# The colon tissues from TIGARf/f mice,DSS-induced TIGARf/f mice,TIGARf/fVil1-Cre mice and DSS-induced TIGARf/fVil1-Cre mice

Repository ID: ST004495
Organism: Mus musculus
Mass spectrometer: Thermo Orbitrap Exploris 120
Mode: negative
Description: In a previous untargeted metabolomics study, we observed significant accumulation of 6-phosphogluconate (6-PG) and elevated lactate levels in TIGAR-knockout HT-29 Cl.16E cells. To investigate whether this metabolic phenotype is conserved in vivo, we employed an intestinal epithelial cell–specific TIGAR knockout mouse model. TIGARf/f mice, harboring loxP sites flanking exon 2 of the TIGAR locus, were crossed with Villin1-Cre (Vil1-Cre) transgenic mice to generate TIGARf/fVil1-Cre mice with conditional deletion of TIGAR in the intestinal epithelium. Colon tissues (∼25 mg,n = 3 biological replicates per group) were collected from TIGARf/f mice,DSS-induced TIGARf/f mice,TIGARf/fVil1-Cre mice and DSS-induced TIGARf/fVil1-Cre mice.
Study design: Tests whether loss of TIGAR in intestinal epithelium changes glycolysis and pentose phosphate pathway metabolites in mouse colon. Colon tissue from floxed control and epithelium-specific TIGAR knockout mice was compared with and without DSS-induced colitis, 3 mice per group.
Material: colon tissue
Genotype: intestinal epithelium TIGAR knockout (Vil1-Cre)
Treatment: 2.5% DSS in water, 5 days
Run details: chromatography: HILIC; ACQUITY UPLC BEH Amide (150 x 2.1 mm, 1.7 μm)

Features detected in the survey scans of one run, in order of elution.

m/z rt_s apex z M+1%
273.1861 80 4.0e5 - -
216.8804 80 3.4e5 - -
199.0070 80 2.6e5 - -
737.5117 80 1.8e5 1 48
229.1962 80 1.6e5 - -
418.2993 81 9.8e5 1 20
709.4810 81 8.4e5 1 45
293.2122 81 5.9e5 1 22
241.1445 81 4.1e5 - -
438.2681 81 3.5e5 - -
321.1298 81 3.4e5 - -
432.2516 81 2.8e5 - -
403.1319 81 2.5e5 - -
242.1010 81 2.3e5 - -
463.1547 81 1.7e5 - -
333.0855 81 1.6e5 - -
711.4961 81 5.2e5 1 38
416.2836 81 4.8e5 - -
457.2741 81 2.8e5 - -
285.2435 81 2.5e5 - -
379.2464 81 2.4e5 - -
417.3217 81 2.0e5 - -
255.1005 81 1.6e5 - -
171.0774 81 1.6e5 - -
315.1967 81 7.3e5 1 21
414.2685 81 3.9e5 - -
368.2226 81 2.6e5 - -
276.0514 81 2.6e5 - -
412.2524 82 1.3e6 1 23
235.1704 82 1.2e6 1 16
432.2211 82 1.2e6 1 27
685.4811 82 5.7e5 1 29
211.9859 82 5.4e5 - -
191.1805 82 3.6e5 - -
1029.5086 82 3.1e5 1 54
963.4786 82 2.9e5 1 46
234.0408 82 2.6e5 - -
683.4657 82 2.2e5 1 53
247.1704 82 2.1e5 - -
252.1241 82 2.0e5 - -
96.5032 82 2.0e5 - -
223.1702 82 2.0e5 - -
472.2716 82 1.8e5 - -
408.2206 82 1.8e5 - -
685.3620 82 1.8e5 - -
90.8343 82 1.4e6 - -
93.5011 82 8.2e5 - -
498.3547 82 7.5e5 - -
923.5065 82 6.0e5 1 65
169.1234 82 5.4e5 - -
93.6126 82 4.2e5 - -
353.2304 82 3.8e5 - -
96.3916 82 3.4e5 - -
863.4865 82 3.3e5 1 57
229.0618 82 3.0e5 - -
965.4259 82 2.7e5 - -
96.6157 82 1.9e5 - -
317.1396 82 1.8e5 - -
829.5007 82 1.7e5 - -
839.4858 82 1.3e6 1 49
901.5198 82 8.1e5 1 34
281.2122 82 6.5e5 - -
176.0353 82 6.2e5 - -
476.2778 82 4.8e5 - -
93.7250 82 4.7e5 - -
298.2469 82 4.5e5 - -
925.5203 82 4.5e5 1 48
91.1698 82 3.5e5 - -
227.1653 82 3.5e5 - -
549.3793 82 3.2e5 - -
442.2935 82 3.0e5 - -
384.2211 82 2.9e5 - -
93.8365 82 2.7e5 - -
486.3192 82 2.6e5 - -
267.1238 82 2.4e5 - -
474.2625 82 2.1e5 - -
952.4882 82 2.0e5 1 49
151.0401 82 1.9e5 - -
508.1828 82 1.7e5 - -
827.4874 82 1.7e5 - -
514.3497 82 1.7e5 - -
557.4575 82 1.3e6 1 46
899.5053 82 1.2e6 1 51
134.8947 82 8.6e5 - -
235.1376 82 7.6e5 - -
559.4733 82 7.3e5 1 48
360.2208 82 7.2e5 - -
90.9458 82 6.9e5 - -
137.0357 82 6.4e5 - -
91.0583 82 6.2e5 - -
203.0872 82 4.8e5 - -
88.1677 82 4.8e5 - -
356.1895 82 4.3e5 - -
233.1546 82 4.0e5 - -
620.4527 82 3.2e5 - -
789.4691 82 3.1e5 1 48
461.3762 82 2.7e5 - -
897.4900 82 2.6e5 - -
88.2791 82 2.4e5 - -
88.3916 82 2.3e5 - -
805.5020 82 2.1e5 - -
789.5087 82 1.9e5 1 49
831.5169 82 1.6e5 - -
91.2823 82 1.6e5 - -
255.1238 83 1.4e6 - -
250.0755 83 5.4e5 - -
119.9761 83 5.3e5 - -
875.5048 83 4.7e5 1 56
505.2076 83 3.6e5 - -
555.4419 83 3.5e5 1 36
765.4697 83 3.1e5 - -
787.4545 83 3.1e5 1 46
248.1657 83 2.9e5 - -
245.0569 83 2.8e5 - -
877.5187 83 2.7e5 1 49
348.2210 83 2.7e5 - -
448.2466 83 2.7e5 - -
251.1285 83 2.2e5 - -
181.1597 83 2.1e5 - -
447.3609 83 1.8e5 - -
358.2055 83 1.8e5 - -
873.4899 83 1.7e5 - -
981.5080 83 1.6e5 - -
767.4864 83 1.4e6 1 48
333.2072 83 1.2e6 - -
743.4866 83 7.5e5 1 54
212.0201 83 6.6e5 - -
213.1497 83 6.4e5 - -
462.3257 83 5.9e5 - -
745.5008 83 5.6e5 1 41
334.2061 83 5.4e5 - -
627.4992 83 5.3e5 - -
225.1109 83 5.1e5 - -
488.3417 83 5.1e5 - -
85.5010 83 4.2e5 - -
851.5049 83 4.0e5 1 48
853.5201 83 3.7e5 - -
166.0146 83 3.3e5 - -
253.1082 83 3.2e5 - -
93.0346 83 2.7e5 - -
203.0816 83 2.5e5 - -
85.7249 83 2.3e5 - -
283.2279 83 2.3e5 - -
902.4755 83 2.3e5 - -
239.1653 83 2.2e5 - -
741.4707 83 2.1e5 - -
85.6124 83 2.1e5 - -
133.0506 83 2.1e5 - -
261.1860 83 2.0e5 - -
361.1992 83 6.9e5 - -
460.3100 83 6.3e5 - -
273.1345 83 5.9e5 - -
225.0077 83 5.3e5 - -
351.2149 83 4.2e5 - -
381.3368 83 4.2e5 - -
330.1746 83 2.0e5 - -
379.3212 83 1.9e5 - -
355.3215 83 1.8e5 - -
257.2123 83 1.8e5 - -
881.4970 83 1.7e5 1 78
267.1966 84 4.3e5 - -
518.3226 84 4.1e5 - -
311.2230 84 3.6e5 - -
434.2957 84 3.4e5 - -
597.3513 84 3.1e5 - -
335.2229 84 2.8e5 - -
145.0408 84 2.7e5 - -
185.1183 84 2.3e5 - -
199.1339 84 2.2e5 - -
353.3056 84 2.1e5 - -
255.1965 84 2.1e5 - -
531.3216 84 2.0e5 - -
285.2071 84 1.6e5 - -
445.1864 84 1.3e6 1 28
321.2436 84 1.2e6 1 19
551.3719 84 1.1e6 - -
347.2587 84 1.1e6 - -
149.0609 84 7.4e5 - -
406.2629 84 6.9e5 - -
327.2905 84 6.3e5 1 21
311.1505 84 4.2e5 - -
257.1394 84 4.0e5 - -
225.1497 84 2.8e5 - -
99.0086 84 2.7e5 - -
321.2202 84 2.3e5 - -
404.2473 84 1.9e5 - -
277.1809 84 1.8e5 - -
155.9774 84 1.6e5 - -
210.1581 84 1.6e5 - -
190.0510 84 7.2e5 - -
277.1438 84 6.4e5 - -
429.3008 84 4.6e5 - -
361.2381 84 4.5e5 - -
547.3275 84 4.1e5 1 35
313.2385 84 4.1e5 - -
325.2749 84 3.6e5 - -
323.2594 84 3.3e5 - -
804.3598 84 3.0e5 - -
345.2429 84 2.9e5 - -
243.1965 84 2.5e5 - -
378.2312 84 2.3e5 - -
265.1809 84 1.8e5 - -
483.3115 84 1.7e5 - -
373.2593 84 1.7e5 - -
736.5196 84 2.9e5 - -
807.5180 84 2.3e5 1 62
129.0193 84 2.1e5 - -
407.2435 84 2.0e5 - -
220.1467 85 6.6e5 - -
301.0830 85 2.5e5 - -
783.5178 85 1.6e5 - -
457.1820 85 1.1e6 1 23
223.0200 85 7.3e5 - -
539.1853 85 4.1e5 1 29
391.1526 85 3.2e5 - -
451.1645 85 2.5e5 - -
609.3408 85 2.4e5 1 33
117.0193 85 2.2e5 - -
274.0832 85 1.9e5 - -
358.1630 85 1.7e5 - -
419.2563 85 1.7e5 - -
305.0231 85 8.6e5 1 11
387.0256 85 5.9e5 1 13
381.0087 85 2.9e5 - -
469.0290 85 2.6e5 - -
463.0119 85 2.5e5 - -
621.1885 85 1.9e5 - -
174.0231 85 1.6e5 - -
95.0251 86 7.5e5 - -
119.9470 86 4.2e5 - -
297.1343 86 2.4e5 - -
225.9946 86 2.0e5 - -
460.1562 86 1.7e5 - -
256.0285 86 9.7e5 1 12
351.1332 86 3.4e5 - -
189.0669 86 2.3e5 - -
587.3591 86 1.8e5 1 39
382.1284 86 1.6e5 - -
180.0163 86 1.2e6 1 7
232.0251 86 4.2e5 1 13
269.1395 86 4.1e5 - -
356.1708 86 2.7e5 1 27
612.3176 86 1.9e5 1 64
217.0618 86 8.4e5 1 11
172.9579 86 3.4e5 - -
116.9725 86 2.7e5 - -
154.9474 86 2.2e5 - -
232.9246 86 2.0e5 - -
276.9430 86 1.9e5 - -
254.9609 86 1.7e5 - -
93.0207 87 3.1e5 - -
229.0618 87 2.3e5 - -
187.0513 87 2.3e5 - -
236.9920 87 1.8e5 - -
87.0087 88 1.1e6 - -
242.0701 88 3.0e5 - -
557.2381 88 2.0e5 1 36
481.0649 88 1.8e5 - -
114.0197 88 1.6e5 - -
225.1107 88 1.6e5 - -
326.0507 88 1.3e6 1 13
405.0788 88 7.4e5 1 17
505.1352 88 6.4e5 1 25
299.0318 88 3.9e5 - -
487.0823 88 2.8e5 1 20
587.1386 88 2.8e5 1 32
399.0618 88 2.7e5 - -
170.8332 88 2.1e5 - -
427.0608 88 1.8e5 - -
306.0610 88 1.6e5 - -
73.0295 89 6.3e5 - -
187.9693 89 2.7e5 - -
133.0506 89 1.9e5 - -
97.0295 89 7.3e5 - -
115.0401 89 7.2e5 - -
71.0139 90 4.6e5 - -
598.4186 90 3.5e5 1 34
451.1202 90 1.8e5 - -
239.0311 90 2.0e5 - -
279.1966 90 2.0e5 - -
175.0513 90 4.3e5 - -
240.9248 91 2.6e5 - -
219.8753 91 1.9e5 - -
101.0608 91 2.3e5 - -
173.8824 91 2.1e5 - -
231.9435 91 1.4e6 - -
247.8922 91 1.1e6 - -
171.8853 91 6.3e5 - -
217.8782 91 5.6e5 - -
502.8500 91 5.1e5 - -
417.8722 91 5.1e5 - -
316.9211 91 4.8e5 - -
571.8539 91 3.9e5 - -
672.8056 91 3.3e5 - -
249.8919 91 3.2e5 - -
757.7827 91 2.6e5 - -
603.8018 91 2.3e5 - -
240.9021 91 2.3e5 - -
688.7795 91 2.1e5 - -
206.9745 91 1.9e5 - -
201.9061 91 1.9e5 - -
401.8983 92 8.5e5 - -
486.8760 92 5.6e5 - -
587.8278 92 4.7e5 - -
152.9114 92 3.9e5 - -
197.9064 92 3.8e5 - -
161.9136 92 3.4e5 - -
151.0262 92 2.5e5 - -
656.8315 92 2.3e5 - -
199.9017 92 1.8e5 - -
773.7571 92 1.7e5 - -
518.8241 92 2.3e5 - -
193.0367 92 6.7e5 - -
156.9635 92 2.9e5 - -
269.2122 93 2.3e5 1 18
134.8947 93 3.4e5 - -
129.0921 93 1.7e5 - -
204.9812 94 2.3e5 - -
184.0516 94 1.9e5 - -
433.3452 94 2.2e5 1 28
231.0411 95 4.0e5 - -
348.2749 95 9.0e5 1 20
476.2781 95 2.2e5 1 27
289.0830 95 2.6e5 - -
104.0353 95 3.8e5 - -
80.9651 96 4.8e5 - -
171.0121 96 4.5e5 - -
165.0054 96 1.6e5 - -
448.2467 97 1.8e5 - -
80.9652 97 5.4e5 - -
255.1238 97 2.0e5 - -
771.5172 97 1.7e5 - -
267.1966 97 1.7e5 - -
153.9816 97 1.2e6 - -
785.1721 97 2.5e5 1 44
315.1967 97 1.7e5 - -
204.0778 98 4.3e5 1 11
203.0462 98 2.3e5 - -
469.0290 98 1.7e5 - -
187.0513 98 2.2e5 - -
269.1312 98 1.7e5 - -
189.0669 99 1.1e6 1 13
283.1187 99 2.4e5 - -
297.1345 99 2.6e5 - -
745.5026 99 2.8e5 - -
307.0936 99 9.7e5 1 15
184.9277 99 2.2e5 - -
171.0564 100 1.4e6 1 13
185.0356 100 3.0e5 - -
211.0360 100 1.1e6 1 11
457.1820 100 3.1e5 1 29
188.0353 100 2.3e5 - -
255.0525 100 2.0e5 - -
246.0408 100 1.6e5 - -
221.1547 100 1.2e6 1 15
378.1529 100 6.8e5 1 19
747.5180 100 4.9e5 1 42
353.2304 100 2.3e5 - -
220.1466 100 2.2e5 - -
351.1334 100 1.6e5 - -
271.2279 101 1.4e6 - -
336.0838 101 7.2e5 - -
206.0108 101 2.4e5 - -
315.2540 101 1.9e5 - -
373.1013 101 3.4e5 1 19
272.2312 101 2.4e5 - -
326.0507 101 1.9e5 - -
143.9915 102 9.2e5 - -
323.0762 102 3.5e5 1 19
376.0757 102 2.6e5 - -
299.2592 102 3.4e5 1 23
241.1810 103 4.8e5 - -
351.2171 103 3.8e5 1 18
333.2072 103 3.6e5 1 21
124.0016 103 2.0e5 - -
229.0619 103 2.7e5 - -
453.3007 104 3.0e5 1 33
197.0795 104 1.8e5 - -
115.0765 105 5.0e5 - -
165.0921 105 2.0e5 - -
86.0247 106 6.6e5 - -
137.0105 106 2.3e5 - -
233.0932 106 4.8e5 1 16
185.1183 106 2.1e5 - -
171.1027 107 8.2e5 1 10
239.1653 107 6.4e5 1 17
271.2279 107 9.5e5 1 19
353.2305 107 1.7e5 - -
351.2172 108 2.6e5 - -
407.2564 108 4.6e5 1 24
305.0779 109 7.1e5 1 17
228.0780 109 1.8e5 - -
165.0921 109 1.7e5 - -
263.0231 110 3.0e5 - -
160.0615 111 6.6e5 - -
125.0356 111 4.7e5 - -
348.2749 112 3.3e5 - -
243.1965 112 2.3e5 - -
125.0357 113 9.6e5 - -
119.9470 113 4.6e5 - -
